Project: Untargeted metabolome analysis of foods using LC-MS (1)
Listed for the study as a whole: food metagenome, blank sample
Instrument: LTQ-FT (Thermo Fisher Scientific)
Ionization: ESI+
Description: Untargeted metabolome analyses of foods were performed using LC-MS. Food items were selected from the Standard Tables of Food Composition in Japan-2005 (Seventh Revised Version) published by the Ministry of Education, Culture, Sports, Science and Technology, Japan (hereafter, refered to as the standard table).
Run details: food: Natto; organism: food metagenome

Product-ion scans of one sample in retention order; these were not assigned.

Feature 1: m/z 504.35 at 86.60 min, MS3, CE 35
{263.2058 (100), 417.1437 (49), 445.2508 (48), 245.3078 (36), 444.2943 (17), 476.4510 (12), 154.8240 (10), 165.2001 (6), 350.2951 (5), 308.2274 (5)}

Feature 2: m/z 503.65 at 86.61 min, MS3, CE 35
{444.4205 (100), 263.2976 (31), 445.2594 (15), 417.2233 (13), 443.5119 (10), 308.5847 (5), 213.0068 (4), 245.2329 (4)}

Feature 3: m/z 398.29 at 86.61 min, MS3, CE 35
{370.1276 (100), 268.2119 (37), 380.2526 (24), 353.0311 (18), 286.1763 (8), 251.1113 (6)}

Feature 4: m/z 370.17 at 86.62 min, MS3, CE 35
{268.3509 (100), 286.1984 (42), 353.1318 (37), 191.1012 (7), 251.2808 (6), 100.2554 (5)}

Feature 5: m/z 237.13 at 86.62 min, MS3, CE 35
{219.2584 (100), 163.0045 (6), 149.1552 (5), 165.0936 (5)}

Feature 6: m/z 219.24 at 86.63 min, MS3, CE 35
{149.0808 (100), 134.9248 (73), 163.1647 (73), 191.1773 (27), 93.1076 (27), 200.9072 (22), 123.2350 (21), 121.1245 (16), 80.9958 (14), 125.2339 (7), 177.3088 (6)}

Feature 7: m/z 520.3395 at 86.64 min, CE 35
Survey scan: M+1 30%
{502.4453 (100), 184.0255 (66), 503.5329 (36), 185.1230 (5)}

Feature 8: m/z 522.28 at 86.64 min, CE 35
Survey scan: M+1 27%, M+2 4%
{504.3559 (100), 503.6777 (80), 183.9991 (43), 337.3224 (24), 185.1193 (12), 417.2659 (9), 263.2193 (8), 502.8581 (5), 186.1268 (4)}

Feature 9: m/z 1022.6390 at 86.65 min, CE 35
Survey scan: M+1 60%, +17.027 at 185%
{1004.5730 (100), 663.2356 (81), 916.6418 (50), 744.8291 (38), 891.2222 (31), 831.5538 (22), 680.5883 (18), 533.5165 (18), 909.9568 (15), 944.3209 (11), 828.3271 (10), 369.8277 (10), 903.8872 (10), 666.0562 (9), 881.4353 (8), 398.4395 (8), 776.7460 (8), 632.4050 (8), 876.6556 (7), 984.3799 (7), 799.3616 (5)}

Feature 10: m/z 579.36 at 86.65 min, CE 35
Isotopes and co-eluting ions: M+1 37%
{398.2327 (100), 370.2941 (9)}

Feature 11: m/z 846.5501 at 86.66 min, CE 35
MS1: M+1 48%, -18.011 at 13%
{828.5385 (100), 510.4112 (74), 681.9991 (44), 827.4083 (38), 758.5743 (35), 799.4949 (33), 664.5740 (31), 620.4208 (25), 698.6722 (23), 810.9006 (22), 730.9039 (22), 812.8187 (19), 809.3055 (19), 704.0162 (18), 800.5587 (18), 728.4731 (17), 688.6446 (15), 613.5514 (14), 713.5470 (13), 567.4111 (12), 687.8699 (12), 765.2439 (10)}

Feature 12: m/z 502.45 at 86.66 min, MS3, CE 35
{443.2782 (100), 444.4117 (14)}
